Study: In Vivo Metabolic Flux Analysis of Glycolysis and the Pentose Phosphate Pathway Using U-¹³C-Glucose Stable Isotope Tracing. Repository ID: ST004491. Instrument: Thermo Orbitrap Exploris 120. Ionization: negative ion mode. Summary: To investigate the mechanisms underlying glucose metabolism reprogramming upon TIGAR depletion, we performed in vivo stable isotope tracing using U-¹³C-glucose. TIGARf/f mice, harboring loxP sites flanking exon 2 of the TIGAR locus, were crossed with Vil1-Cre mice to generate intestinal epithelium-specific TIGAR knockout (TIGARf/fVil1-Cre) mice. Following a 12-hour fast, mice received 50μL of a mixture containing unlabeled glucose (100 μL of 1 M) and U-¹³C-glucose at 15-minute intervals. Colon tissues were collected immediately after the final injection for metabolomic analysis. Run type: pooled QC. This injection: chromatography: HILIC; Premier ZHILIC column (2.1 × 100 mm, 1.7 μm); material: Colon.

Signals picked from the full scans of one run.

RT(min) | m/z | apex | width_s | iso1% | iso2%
6.96 | 85.0043 | 1.3e5 | 5 | - | -
6.96 | 124.0074 | 6.2e4 | 14 | - | -
6.96 | 108.0317 | 4.2e4 | 2 | - | -
6.97 | 111.0200 | 8.1e4 | 4 | - | -
6.97 | 131.0826 | 7.3e4 | 6 | - | -
6.97 | 96.0091 | 3.5e4 | 6 | - | -
6.97 | 103.0400 | 3.4e4 | 4 | - | -
6.98 | 141.0169 | 3.2e5 | 48 | - | -
6.98 | 98.9490 | 2.0e5 | 5 | - | -
6.98 | 118.9269 | 1.7e5 | 13 | - | -
6.98 | 126.9050 | 1.0e5 | 3 | - | -
6.98 | 118.9182 | 3.7e4 | 5 | - | -
6.98 | 82.9541 | 8.5e4 | 4 | - | -
6.98 | 112.9856 | 8.2e4 | 9 | - | -
6.98 | 119.0169 | 7.8e4 | 2 | - | -
6.99 | 85.0043 | 1.2e5 | 3 | - | -
6.99 | 101.0608 | 8.3e4 | 3 | - | -
6.99 | 129.0193 | 5.2e4 | 5 | 8 | -
6.99 | 122.0345 | 2.5e4 | 6 | - | -
7.00 | 99.9257 | 1.2e5 | 3 | - | -
7.00 | 126.0308 | 3.6e4 | 2 | - | -
7.01 | 109.0156 | 7.4e4 | 4 | - | -
7.01 | 84.9511 | 3.2e4 | 10 | - | -
7.02 | 118.9269 | 1.7e5 | 7 | - | -
7.02 | 126.9050 | 1.0e5 | 2 | - | -
7.02 | 145.0268 | 9.8e4 | 6 | - | -
7.02 | 119.0170 | 7.8e4 | 4 | - | -
7.02 | 104.0128 | 7.4e4 | 13 | - | -
7.02 | 116.0718 | 5.9e4 | 4 | - | -
7.02 | 135.8947 | 4.9e4 | 7 | - | -
7.02 | 85.0295 | 9.9e4 | 4 | - | -
7.02 | 130.0873 | 8.7e4 | 2 | - | -
7.02 | 129.0193 | 6.2e4 | 6 | 7 | -
7.02 | 112.9993 | 4.9e4 | 7 | - | -
7.02 | 87.0034 | 4.5e4 | 6 | - | -
7.02 | 126.0308 | 3.5e4 | 2 | - | -
7.03 | 111.0200 | 7.8e4 | 7 | - | -
7.03 | 118.9182 | 3.5e4 | 4 | - | -
7.04 | 101.0244 | 2.5e4 | 23 | - | -
7.05 | 82.9541 | 9.7e4 | 4 | - | -
7.05 | 71.0138 | 6.0e4 | 3 | - | -
7.05 | 112.9994 | 4.6e4 | 2 | - | -
7.05 | 108.0316 | 4.2e4 | 3 | - | -
7.05 | 113.0550 | 2.9e4 | 13 | - | -
7.05 | 73.0295 | 1.6e5 | 2 | - | -
7.05 | 94.9806 | 8.2e4 | 34 | - | -
7.06 | 78.9590 | 2.0e5 | 6 | - | -
7.06 | 84.9906 | 1.1e5 | 8 | - | -
7.06 | 118.0159 | 9.4e4 | 6 | - | -
7.06 | 130.0873 | 8.8e4 | 4 | - | -
7.07 | 96.9696 | 1.6e5 | 4 | - | -
7.07 | 98.0248 | 5.1e4 | 7 | - | -
7.08 | 134.0472 | 2.7e5 | 3 | - | -
7.08 | 98.9490 | 2.4e5 | 6 | - | -
7.08 | 84.9512 | 3.5e4 | 7 | - | -
7.08 | 126.9050 | 1.0e5 | 8 | - | -
7.08 | 145.0268 | 9.1e4 | 6 | - | -
7.08 | 116.0717 | 5.6e4 | 6 | - | -
7.08 | 120.0206 | 3.6e4 | 3 | - | -
7.09 | 85.0043 | 1.2e5 | 4 | - | -
7.10 | 96.0091 | 3.1e4 | 2 | - | -
7.11 | 73.0295 | 1.6e5 | 5 | - | -
7.11 | 92.0128 | 4.9e4 | 21 | - | -
7.12 | 118.9269 | 1.7e5 | 3 | - | -
7.12 | 96.9696 | 1.6e5 | 3 | - | -
7.12 | 130.0873 | 8.8e4 | 3 | - | -
7.12 | 87.0034 | 4.3e4 | 5 | - | -
7.12 | 112.9856 | 8.3e4 | 7 | - | -
7.13 | 118.0159 | 9.3e4 | 5 | - | -
7.14 | 121.0156 | 1.2e5 | 7 | - | -
7.14 | 99.9258 | 1.2e5 | 10 | - | -
7.14 | 126.9050 | 1.1e5 | 6 | - | -
7.15 | 98.9490 | 2.4e5 | 4 | - | -
7.15 | 136.0265 | 5.8e4 | 7 | - | -
7.15 | 126.0309 | 3.6e4 | 10 | - | -
7.15 | 101.0609 | 7.3e4 | 3 | - | -
7.15 | 116.0717 | 5.5e4 | 7 | - | -
7.16 | 100.9461 | 8.2e4 | 20 | - | -
7.16 | 111.0200 | 7.4e4 | 6 | - | -
7.18 | 145.0268 | 8.8e4 | 3 | - | -
7.19 | 73.0295 | 1.7e5 | 3 | - | -
7.19 | 84.9906 | 1.1e5 | 3 | - | -
7.19 | 156.8948 | 6.7e4 | 17 | - | -
7.19 | 112.9993 | 4.4e4 | 7 | - | -
7.19 | 98.9490 | 2.5e5 | 3 | - | -
7.19 | 82.9541 | 1.1e5 | 9 | - | -
7.19 | 135.8947 | 4.9e4 | 7 | 11 | -
7.19 | 79.0175 | 3.6e4 | 3 | - | -
7.19 | 90.0277 | 2.6e4 | 80 | - | -
7.19 | 158.8931 | 2.6e4 | 16 | - | -
7.20 | 145.0982 | 4.3e4 | 2 | - | -
7.21 | 126.9051 | 9.6e4 | 3 | - | -
7.21 | 116.9240 | 4.2e4 | 2 | - | -
7.22 | 130.0873 | 7.8e4 | 3 | - | -
7.22 | 116.0719 | 5.2e4 | 4 | - | -
7.22 | 108.0319 | 4.4e4 | 3 | - | -
7.22 | 116.9231 | 4.4e4 | 18 | - | -
7.22 | 112.9856 | 8.1e4 | 6 | - | -
7.22 | 104.0128 | 6.6e4 | 4 | - | -
7.22 | 84.9511 | 4.0e4 | 5 | - | -
